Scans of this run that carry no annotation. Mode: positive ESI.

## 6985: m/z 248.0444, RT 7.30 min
mass: [42.035, 44.050, 70.068, 72.083, 81.071, 94.065, 97.033, 98.987, 136.067, 137.071]
intensity: [2, 1, 4, 100, 1, 1, 3, 1, 4, 4]

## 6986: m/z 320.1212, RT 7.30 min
mass: [72.086, 88.040, 101.073, 127.059, 130.051, 141.071, 145.959, 148.066, 177.955, 191.972]
intensity: [44, 44, 44, 30, 74, 30, 100, 59, 59, 59]

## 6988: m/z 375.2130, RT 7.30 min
mass: [60.082, 84.083, 97.030, 102.060, 110.044, 130.092, 135.035, 152.060, 189.167, 358.193]
intensity: [3, 1, 2, 2, 1, 3, 6, 100, 3, 2]

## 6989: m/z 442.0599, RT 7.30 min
mass: [59.051, 70.067, 97.031, 152.060, 208.067, 230.041, 262.135, 292.119, 362.082, 375.241]
intensity: [3, 5, 8, 100, 3, 5, 3, 5, 6, 5]

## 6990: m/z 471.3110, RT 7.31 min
mass: [72.082, 130.053, 152.064, 208.069, 225.097, 238.082, 273.119, 291.135, 387.119, 471.310]
intensity: [100, 20, 20, 20, 45, 20, 20, 20, 26, 54]

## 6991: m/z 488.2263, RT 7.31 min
mass: [72.080, 169.198, 225.095, 248.995, 320.146, 347.180, 391.150, 452.195, 470.240, 488.231]
intensity: [14, 7, 14, 14, 14, 51, 14, 14, 14, 100]

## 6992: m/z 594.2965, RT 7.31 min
mass: [70.069, 141.076, 143.122, 152.060, 276.177, 288.078, 304.927, 479.261, 488.222, 594.294]
intensity: [9, 9, 5, 5, 9, 9, 9, 18, 9, 100]

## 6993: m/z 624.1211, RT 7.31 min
mass: [77.932, 148.060, 152.062, 295.110, 364.082, 398.213, 454.910, 469.086, 543.264, 594.300]
intensity: [4, 7, 100, 14, 55, 7, 7, 7, 7, 14]

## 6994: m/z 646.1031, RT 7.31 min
mass: [86.077, 92.956, 122.960, 145.970, 152.060, 170.067, 174.049, 235.019, 386.066, 484.017]
intensity: [4, 4, 4, 4, 8, 4, 19, 8, 100, 8]

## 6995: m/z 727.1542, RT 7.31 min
mass: [70.064, 86.096, 98.890, 135.035, 152.062, 184.085, 364.079, 386.058, 671.361, 727.161]
intensity: [2, 2, 2, 5, 52, 5, 100, 9, 5, 7]

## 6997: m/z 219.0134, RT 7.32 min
mass: [65.042, 70.065, 82.064, 84.083, 98.980, 100.028, 118.927, 121.033, 128.077, 136.936]
intensity: [16, 31, 16, 98, 31, 31, 31, 47, 31, 100]

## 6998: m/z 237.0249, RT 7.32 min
mass: [65.041, 70.069, 72.082, 83.057, 84.086, 93.036, 108.049, 121.030, 125.071, 129.106]
intensity: [18, 18, 41, 12, 18, 18, 12, 50, 100, 12]

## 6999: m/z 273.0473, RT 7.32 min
mass: [65.042, 70.068, 83.053, 84.044, 93.035, 97.034, 98.989, 111.048, 121.032, 125.074]
intensity: [50, 75, 50, 50, 75, 75, 100, 75, 75, 50]

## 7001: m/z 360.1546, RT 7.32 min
mass: [70.068, 76.040, 84.046, 102.052, 109.035, 127.038, 130.053, 134.050, 199.116, 245.090]
intensity: [100, 6, 6, 6, 6, 6, 6, 9, 42, 9]

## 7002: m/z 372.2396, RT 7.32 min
mass: [70.070, 84.082, 120.971, 123.061, 129.106, 136.065, 163.047, 299.151, 337.192, 354.222]
intensity: [100, 67, 67, 67, 100, 67, 67, 67, 67, 67]

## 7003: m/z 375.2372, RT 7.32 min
mass: [46.067, 70.064, 102.058, 130.090, 158.094, 159.082, 189.165, 203.162, 260.186, 358.196]
intensity: [33, 67, 100, 67, 100, 67, 100, 67, 67, 67]

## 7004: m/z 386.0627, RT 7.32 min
mass: [97.030, 119.015, 120.968, 134.030, 136.067, 174.044, 231.029, 235.002, 375.241, 386.058]
intensity: [4, 26, 39, 4, 4, 100, 4, 14, 10, 6]

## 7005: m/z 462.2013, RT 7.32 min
mass: [41.040, 152.064, 195.085, 205.091, 212.114, 258.120, 287.995, 311.147, 341.027, 444.192]
intensity: [16, 33, 24, 24, 33, 24, 24, 24, 100, 24]

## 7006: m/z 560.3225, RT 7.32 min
mass: [129.108, 136.064, 200.140, 223.082, 276.163, 338.031, 347.214, 348.081, 402.028, 560.321]
intensity: [20, 10, 10, 10, 15, 10, 10, 10, 10, 100]

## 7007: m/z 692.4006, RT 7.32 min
mass: [95.919, 101.093, 200.031, 212.882, 228.248, 242.227, 246.990, 386.063, 463.039, 560.291]
intensity: [50, 50, 50, 50, 100, 50, 50, 50, 100, 100]

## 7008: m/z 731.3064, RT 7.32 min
mass: [85.899, 141.931, 193.127, 204.870, 357.180, 387.163, 456.161, 692.406, 713.218, 731.305]
intensity: [11, 11, 11, 11, 21, 21, 21, 42, 32, 100]

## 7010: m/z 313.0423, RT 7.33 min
mass: [84.047, 110.057, 122.051, 125.101, 132.139, 136.077, 136.928, 162.981, 251.124, 295.030]
intensity: [100, 50, 50, 50, 50, 50, 50, 100, 100, 100]

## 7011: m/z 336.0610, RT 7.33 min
mass: [41.995, 84.047, 86.100, 97.031, 123.058, 124.040, 126.055, 133.063, 156.073, 184.971]
intensity: [3, 12, 5, 50, 14, 100, 29, 5, 5, 5]

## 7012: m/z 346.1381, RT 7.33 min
mass: [70.066, 97.034, 98.986, 119.010, 120.973, 124.040, 134.032, 176.999, 185.097, 213.098]
intensity: [100, 9, 37, 6, 9, 16, 31, 9, 9, 9]

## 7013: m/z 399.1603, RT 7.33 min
mass: [70.066, 72.081, 74.023, 97.030, 100.078, 102.056, 136.066, 145.042, 250.103, 298.111]
intensity: [5, 6, 6, 37, 6, 49, 64, 5, 100, 8]

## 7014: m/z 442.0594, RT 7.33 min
mass: [70.064, 83.883, 97.031, 102.066, 136.067, 152.059, 230.046, 250.107, 273.122, 292.119]
intensity: [5, 5, 36, 5, 7, 100, 5, 7, 5, 9]

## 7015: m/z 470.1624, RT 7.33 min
mass: [130.055, 208.067, 238.080, 245.072, 256.092, 274.107, 291.082, 386.110, 416.132, 434.138]
intensity: [26, 100, 75, 33, 73, 33, 33, 73, 33, 39]

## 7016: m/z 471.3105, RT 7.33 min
mass: [72.082, 208.071, 225.100, 238.082, 273.126, 291.123, 372.234, 387.125, 435.143, 471.308]
intensity: [100, 14, 22, 11, 11, 9, 9, 9, 9, 21]

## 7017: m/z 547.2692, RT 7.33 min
mass: [74.061, 97.026, 112.058, 113.058, 175.128, 184.079, 223.082, 346.183, 529.263, 547.274]
intensity: [2, 2, 2, 2, 2, 4, 3, 2, 4, 100]

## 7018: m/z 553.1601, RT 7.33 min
mass: [86.096, 99.059, 112.052, 211.025, 226.166, 258.071, 380.067, 455.102, 547.268, 553.162]
intensity: [9, 13, 9, 9, 9, 9, 13, 22, 100, 51]

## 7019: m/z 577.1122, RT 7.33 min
mass: [72.082, 97.011, 123.059, 170.064, 250.105, 311.160, 328.012, 329.166, 359.173, 408.050]
intensity: [100, 10, 10, 10, 25, 10, 10, 10, 10, 10]

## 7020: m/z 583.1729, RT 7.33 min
mass: [211.029, 231.053, 307.066, 355.093, 362.071, 379.082, 454.119, 491.111, 508.143, 583.171]
intensity: [56, 29, 34, 38, 26, 55, 91, 31, 100, 83]

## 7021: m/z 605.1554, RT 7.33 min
mass: [211.027, 235.030, 301.064, 307.058, 332.033, 454.131, 476.110, 543.117, 583.174, 605.152]
intensity: [18, 12, 12, 12, 12, 24, 32, 24, 30, 100]

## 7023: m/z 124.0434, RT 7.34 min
mass: [42.035, 54.043, 79.041, 80.056, 81.054, 83.001, 95.063, 96.045, 106.043, 109.064]
intensity: [100, 8, 8, 8, 12, 4, 4, 4, 4, 4]

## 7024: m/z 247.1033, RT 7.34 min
mass: [56.052, 84.046, 112.041, 119.039, 136.065, 148.066, 149.079, 174.088, 229.096, 230.075]
intensity: [2, 3, 2, 6, 100, 7, 2, 2, 2, 2]

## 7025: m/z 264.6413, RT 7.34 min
mass: [42.038, 70.065, 81.050, 119.035, 122.074, 130.091, 136.067, 144.056, 196.975, 223.989]
intensity: [6, 12, 17, 17, 100, 12, 52, 17, 17, 35]

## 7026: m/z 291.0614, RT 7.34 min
mass: [70.067, 88.041, 113.073, 115.090, 116.074, 134.050, 158.096, 159.080, 176.072, 246.114]
intensity: [100, 20, 7, 10, 53, 8, 8, 15, 22, 14]

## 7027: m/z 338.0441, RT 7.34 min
mass: [68.054, 70.067, 87.044, 108.046, 115.045, 116.073, 126.072, 130.051, 204.040, 246.120]
intensity: [13, 20, 13, 13, 13, 26, 26, 13, 100, 20]

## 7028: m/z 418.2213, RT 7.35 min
mass: [42.026, 58.064, 60.057, 70.068, 80.912, 102.060, 158.098, 175.128, 383.191, 401.203]
intensity: [50, 50, 50, 50, 50, 75, 75, 100, 75, 75]

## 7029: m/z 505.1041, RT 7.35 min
mass: [56.034, 124.040, 136.069, 152.060, 184.079, 213.089, 244.105, 364.074, 407.232, 418.236]
intensity: [4, 7, 7, 100, 7, 7, 7, 28, 7, 7]

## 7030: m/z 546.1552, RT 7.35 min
mass: [59.072, 112.055, 152.057, 223.094, 246.111, 264.122, 324.083, 364.068, 528.209, 529.260]
intensity: [10, 100, 31, 31, 20, 31, 20, 20, 20, 20]

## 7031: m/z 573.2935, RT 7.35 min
mass: [72.086, 97.030, 112.053, 225.097, 273.121, 291.123, 313.047, 383.216, 546.271, 555.225]
intensity: [25, 25, 50, 50, 75, 50, 50, 50, 75, 100]

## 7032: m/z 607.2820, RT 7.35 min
mass: [183.152, 230.122, 231.106, 276.126, 283.020, 346.821, 347.033, 442.212, 545.102, 589.291]
intensity: [33, 67, 67, 67, 67, 67, 67, 100, 67, 67]

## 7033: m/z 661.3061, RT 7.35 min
mass: [70.068, 116.047, 123.059, 136.067, 141.900, 247.102, 364.079, 415.046, 428.065, 481.293]
intensity: [33, 33, 33, 100, 33, 67, 67, 67, 67, 67]

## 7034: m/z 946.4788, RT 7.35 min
mass: [129.994, 209.817, 274.142, 284.917, 291.130, 316.943, 386.027, 661.340, 813.437, 946.480]
intensity: [8, 8, 8, 8, 8, 8, 8, 15, 15, 100]

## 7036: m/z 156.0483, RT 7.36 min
mass: [56.051, 58.067, 66.034, 68.053, 81.049, 82.055, 83.063, 93.046, 95.063, 110.076]
intensity: [9, 19, 4, 3, 9, 18, 75, 38, 13, 100]

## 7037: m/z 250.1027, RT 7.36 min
mass: [56.045, 58.066, 68.053, 71.070, 72.083, 83.063, 93.044, 97.028, 110.076, 186.027]
intensity: [13, 20, 13, 13, 45, 78, 38, 27, 100, 20]

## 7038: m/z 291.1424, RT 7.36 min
mass: [70.068, 88.041, 115.090, 116.074, 134.048, 158.094, 159.080, 176.074, 246.118, 291.139]
intensity: [100, 22, 16, 59, 11, 8, 16, 19, 13, 9]

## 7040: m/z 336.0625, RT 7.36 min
mass: [69.035, 84.046, 87.057, 97.030, 98.036, 123.058, 124.042, 126.055, 133.066, 136.935]
intensity: [4, 10, 4, 87, 6, 59, 100, 20, 4, 4]

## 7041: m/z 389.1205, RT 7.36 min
mass: [70.064, 97.034, 122.073, 123.061, 124.045, 129.060, 152.060, 240.785, 268.047, 389.123]
intensity: [12, 12, 62, 12, 25, 12, 100, 12, 25, 12]

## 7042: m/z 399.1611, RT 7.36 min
mass: [56.051, 72.084, 84.047, 97.028, 100.078, 102.057, 136.067, 145.035, 250.102, 298.101]
intensity: [5, 4, 4, 28, 5, 35, 46, 6, 100, 6]

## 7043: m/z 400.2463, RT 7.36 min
mass: [97.032, 102.057, 103.058, 127.094, 136.065, 137.070, 250.102, 251.106, 329.206, 400.246]
intensity: [29, 47, 22, 22, 56, 29, 100, 71, 36, 83]

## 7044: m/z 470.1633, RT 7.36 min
mass: [130.053, 136.062, 179.055, 208.072, 226.074, 238.082, 256.092, 269.074, 386.115, 434.128]
intensity: [27, 27, 34, 100, 27, 62, 40, 27, 85, 27]

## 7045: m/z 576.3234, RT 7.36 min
mass: [70.067, 72.087, 86.107, 101.055, 148.037, 238.078, 285.012, 386.113, 425.188, 434.143]
intensity: [33, 33, 33, 33, 33, 67, 67, 100, 67, 67]

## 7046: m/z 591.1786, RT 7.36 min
mass: [46.030, 129.072, 152.060, 171.077, 179.114, 243.054, 327.261, 421.103, 462.092, 576.314]
intensity: [25, 25, 25, 50, 25, 50, 50, 50, 50, 100]

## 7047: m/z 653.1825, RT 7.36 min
mass: [171.084, 223.075, 243.043, 347.114, 349.133, 381.097, 384.083, 421.106, 471.133, 591.176]
intensity: [26, 3, 5, 7, 5, 3, 3, 7, 3, 100]

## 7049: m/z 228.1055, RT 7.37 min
mass: [44.985, 70.073, 71.952, 84.039, 93.073, 95.067, 102.092, 109.076, 140.156, 158.042]
intensity: [50, 50, 50, 50, 50, 100, 50, 50, 43, 50]

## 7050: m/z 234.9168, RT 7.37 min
mass: [41.042, 56.051, 57.053, 58.037, 80.054, 84.047, 118.923, 123.059, 124.064, 132.067]
intensity: [8, 35, 8, 8, 13, 17, 13, 100, 86, 13]

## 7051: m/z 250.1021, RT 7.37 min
mass: [43.021, 69.038, 70.069, 72.083, 76.024, 80.051, 84.048, 112.027, 136.067, 186.031]
intensity: [40, 40, 40, 100, 60, 40, 60, 80, 60, 60]

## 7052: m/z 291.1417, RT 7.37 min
mass: [70.067, 88.041, 115.091, 116.074, 134.047, 158.100, 159.084, 176.072, 246.118, 291.140]
intensity: [100, 18, 9, 59, 7, 7, 14, 20, 10, 9]

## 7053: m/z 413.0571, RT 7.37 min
mass: [70.067, 88.044, 97.033, 113.075, 116.073, 123.059, 159.080, 176.072, 246.116, 291.140]
intensity: [100, 13, 30, 13, 44, 52, 18, 26, 17, 27]

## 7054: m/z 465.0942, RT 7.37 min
mass: [72.081, 97.031, 112.052, 118.091, 123.061, 129.060, 142.039, 148.037, 156.071, 324.053]
intensity: [28, 9, 100, 9, 9, 9, 9, 9, 9, 19]

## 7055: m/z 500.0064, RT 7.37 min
mass: [72.083, 136.062, 142.180, 155.086, 156.044, 191.066, 199.149, 208.075, 402.028, 482.167]
intensity: [40, 20, 20, 20, 20, 20, 20, 20, 100, 40]

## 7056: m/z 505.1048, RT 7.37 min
mass: [70.067, 77.892, 97.027, 113.958, 124.044, 129.109, 135.036, 136.066, 152.062, 364.080]
intensity: [2, 2, 5, 2, 2, 2, 2, 5, 100, 21]

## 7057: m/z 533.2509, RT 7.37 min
mass: [73.029, 84.920, 109.932, 129.103, 136.070, 152.059, 170.064, 232.148, 364.077, 505.280]
intensity: [14, 14, 28, 14, 14, 80, 100, 28, 56, 28]

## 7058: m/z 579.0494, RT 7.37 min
mass: [86.895, 97.028, 154.084, 167.082, 177.040, 187.942, 188.945, 231.049, 244.101, 358.159]
intensity: [50, 50, 50, 50, 50, 50, 50, 50, 50, 100]

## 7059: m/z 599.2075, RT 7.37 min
mass: [43.977, 70.067, 72.002, 259.099, 295.108, 323.102, 341.111, 553.211, 581.194, 582.580]
intensity: [20, 20, 20, 40, 80, 100, 40, 40, 60, 40]

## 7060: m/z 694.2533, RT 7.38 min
mass: [55.041, 118.107, 136.069, 155.087, 180.093, 436.119, 490.140, 524.074, 528.071, 565.162]
intensity: [9, 9, 18, 9, 100, 18, 18, 18, 18, 36]

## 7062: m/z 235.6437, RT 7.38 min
mass: [70.065, 72.083, 84.082, 98.064, 101.108, 102.097, 125.075, 129.106, 130.051, 136.932]
intensity: [37, 100, 42, 4, 4, 4, 4, 25, 4, 4]

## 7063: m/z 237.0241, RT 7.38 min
mass: [56.051, 70.067, 72.083, 73.088, 84.084, 85.087, 108.046, 121.033, 125.072, 129.108]
intensity: [9, 19, 60, 14, 19, 14, 14, 19, 100, 14]

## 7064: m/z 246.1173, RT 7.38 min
mass: [70.065, 71.051, 84.082, 86.099, 125.075, 130.091, 134.055, 136.062, 143.041, 152.074]
intensity: [100, 32, 43, 22, 22, 22, 22, 22, 22, 22]

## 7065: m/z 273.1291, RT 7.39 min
mass: [70.068, 83.050, 84.047, 85.033, 93.038, 97.038, 98.039, 98.989, 111.045, 116.071]
intensity: [100, 40, 60, 40, 60, 40, 40, 40, 40, 40]

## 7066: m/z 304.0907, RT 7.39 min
mass: [69.074, 70.069, 84.046, 110.063, 112.083, 125.014, 129.066, 156.072, 184.077, 185.049]
intensity: [40, 40, 60, 40, 40, 40, 40, 60, 100, 80]

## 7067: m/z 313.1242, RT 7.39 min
mass: [48.900, 70.064, 73.070, 78.926, 81.036, 83.049, 110.073, 154.062, 250.096, 295.037]
intensity: [50, 50, 50, 50, 50, 50, 100, 100, 100, 100]

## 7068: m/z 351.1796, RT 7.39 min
mass: [70.070, 72.084, 74.063, 84.051, 102.060, 112.090, 116.077, 136.065, 175.124, 302.174]
intensity: [20, 12, 100, 12, 12, 16, 25, 20, 20, 26]

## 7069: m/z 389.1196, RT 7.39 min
mass: [46.984, 70.070, 74.023, 75.093, 112.089, 122.074, 129.055, 152.057, 268.056, 302.957]
intensity: [4, 4, 4, 4, 8, 50, 12, 100, 16, 8]

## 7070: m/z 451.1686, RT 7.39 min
mass: [70.068, 110.075, 130.055, 147.081, 148.049, 185.930, 201.036, 238.128, 241.163, 287.094]
intensity: [100, 100, 100, 100, 100, 100, 100, 100, 100, 100]

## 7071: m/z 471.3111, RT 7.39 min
mass: [72.083, 208.066, 209.067, 225.093, 226.157, 227.115, 273.117, 291.125, 387.121, 471.310]
intensity: [100, 18, 11, 28, 11, 11, 11, 11, 18, 51]

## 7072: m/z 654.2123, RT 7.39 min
mass: [55.967, 72.084, 171.086, 225.097, 291.140, 324.174, 471.322, 488.116, 592.185, 654.218]
intensity: [8, 17, 17, 17, 25, 17, 17, 17, 100, 25]

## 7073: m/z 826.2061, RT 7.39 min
mass: [136.067, 199.254, 200.074, 204.100, 216.269, 224.267, 291.132, 686.148, 704.148, 756.367]
intensity: [20, 20, 20, 20, 20, 20, 40, 100, 60, 40]

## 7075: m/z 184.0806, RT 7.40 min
mass: [45.035, 60.083, 71.075, 80.975, 86.099, 98.986, 104.111, 125.005, 166.070, 184.081]
intensity: [3, 11, 32, 5, 100, 48, 6, 94, 5, 4]

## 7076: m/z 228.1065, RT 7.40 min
mass: [43.052, 60.083, 70.067, 71.077, 86.097, 95.064, 98.984, 104.116, 125.005, 166.066]
intensity: [9, 19, 38, 28, 89, 19, 47, 19, 100, 19]

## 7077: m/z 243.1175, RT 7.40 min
mass: [43.019, 44.050, 68.047, 69.033, 84.084, 85.079, 88.040, 95.088, 98.987, 110.074]
intensity: [50, 25, 50, 25, 75, 50, 100, 50, 50, 75]

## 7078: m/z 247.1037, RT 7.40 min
mass: [56.050, 70.065, 84.044, 112.040, 119.039, 136.065, 148.066, 174.082, 190.084, 230.073]
intensity: [4, 3, 7, 2, 4, 100, 9, 2, 3, 4]

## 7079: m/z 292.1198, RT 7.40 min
mass: [70.068, 71.069, 88.042, 115.089, 116.072, 117.077, 136.065, 159.078, 160.085, 247.120]
intensity: [100, 38, 15, 16, 47, 39, 50, 13, 17, 15]

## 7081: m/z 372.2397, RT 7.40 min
mass: [70.070, 74.062, 84.082, 97.027, 123.059, 129.104, 147.079, 226.159, 234.916, 244.140]
intensity: [7, 7, 14, 19, 100, 7, 7, 7, 7, 10]

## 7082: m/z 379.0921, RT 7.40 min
mass: [40.952, 44.053, 61.033, 70.071, 84.088, 94.106, 97.034, 108.024, 112.055, 167.073]
intensity: [3, 3, 3, 3, 3, 3, 7, 3, 3, 100]

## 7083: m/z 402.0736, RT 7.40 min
mass: [44.054, 63.071, 70.065, 73.993, 97.027, 112.056, 127.113, 129.056, 142.029, 167.069]
intensity: [15, 8, 8, 8, 15, 15, 15, 8, 100, 31]

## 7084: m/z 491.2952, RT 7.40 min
mass: [70.068, 124.042, 137.072, 169.095, 186.085, 268.173, 359.225, 382.267, 456.271, 457.274]
intensity: [100, 50, 50, 50, 50, 50, 50, 50, 100, 50]

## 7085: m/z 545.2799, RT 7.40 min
mass: [53.027, 70.065, 129.106, 147.110, 167.120, 204.092, 301.198, 456.265, 527.250, 545.279]
intensity: [8, 17, 8, 17, 8, 17, 100, 17, 25, 75]

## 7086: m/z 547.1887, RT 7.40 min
mass: [70.070, 122.897, 124.994, 142.036, 152.064, 153.124, 170.825, 184.083, 545.318, 547.187]
intensity: [36, 18, 18, 18, 36, 18, 18, 53, 36, 100]

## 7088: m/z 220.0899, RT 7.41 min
mass: [41.927, 44.051, 47.965, 68.052, 70.064, 70.907, 81.039, 84.046, 86.052, 110.055]
intensity: [50, 100, 50, 50, 50, 50, 50, 100, 50, 50]

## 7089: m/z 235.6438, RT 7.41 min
mass: [42.035, 56.053, 70.067, 72.081, 84.082, 88.044, 98.063, 129.109, 130.051, 147.078]
intensity: [3, 2, 35, 100, 71, 3, 4, 21, 4, 3]

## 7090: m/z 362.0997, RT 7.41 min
mass: [70.067, 72.080, 83.062, 84.083, 97.030, 129.108, 136.069, 147.083, 150.083, 239.163]
intensity: [4, 4, 2, 5, 5, 4, 4, 4, 100, 2]

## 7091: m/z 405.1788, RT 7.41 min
mass: [84.050, 97.031, 130.053, 147.078, 150.084, 175.123, 179.055, 196.069, 276.130, 405.179]
intensity: [24, 24, 60, 100, 48, 24, 24, 24, 36, 36]

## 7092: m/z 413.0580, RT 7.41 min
mass: [69.029, 70.068, 97.028, 98.029, 104.108, 123.058, 130.050, 136.065, 217.098, 235.103]
intensity: [4, 9, 100, 4, 9, 47, 9, 4, 9, 9]

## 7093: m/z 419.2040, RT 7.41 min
mass: [71.089, 97.034, 112.055, 129.069, 149.027, 175.121, 217.086, 277.962, 304.171, 358.196]
intensity: [100, 50, 50, 50, 50, 75, 50, 50, 100, 50]

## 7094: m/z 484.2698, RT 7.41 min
mass: [70.069, 71.083, 83.963, 89.862, 145.065, 147.088, 152.060, 213.057, 227.124, 272.145]
intensity: [50, 50, 50, 50, 50, 50, 50, 50, 50, 100]

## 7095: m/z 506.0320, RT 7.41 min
mass: [54.919, 97.030, 136.067, 152.060, 153.064, 182.090, 256.988, 348.097, 408.050, 484.277]
intensity: [10, 30, 100, 30, 40, 20, 30, 20, 40, 20]

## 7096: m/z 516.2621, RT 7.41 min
mass: [70.069, 75.020, 88.041, 97.030, 127.091, 136.062, 145.070, 175.134, 401.226, 516.259]
intensity: [8, 8, 8, 8, 8, 42, 8, 25, 63, 100]

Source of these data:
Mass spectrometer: ABI Sciex 6600 TripleTOF
Run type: pooled QC
This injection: material: Breast cancer cells; treatment: quality control; chromatography: Reversed phase; ACQUITY UPLC BEH Amide (100 x 2.1mm,1.7um); sample source: MCF-7 cell
Study: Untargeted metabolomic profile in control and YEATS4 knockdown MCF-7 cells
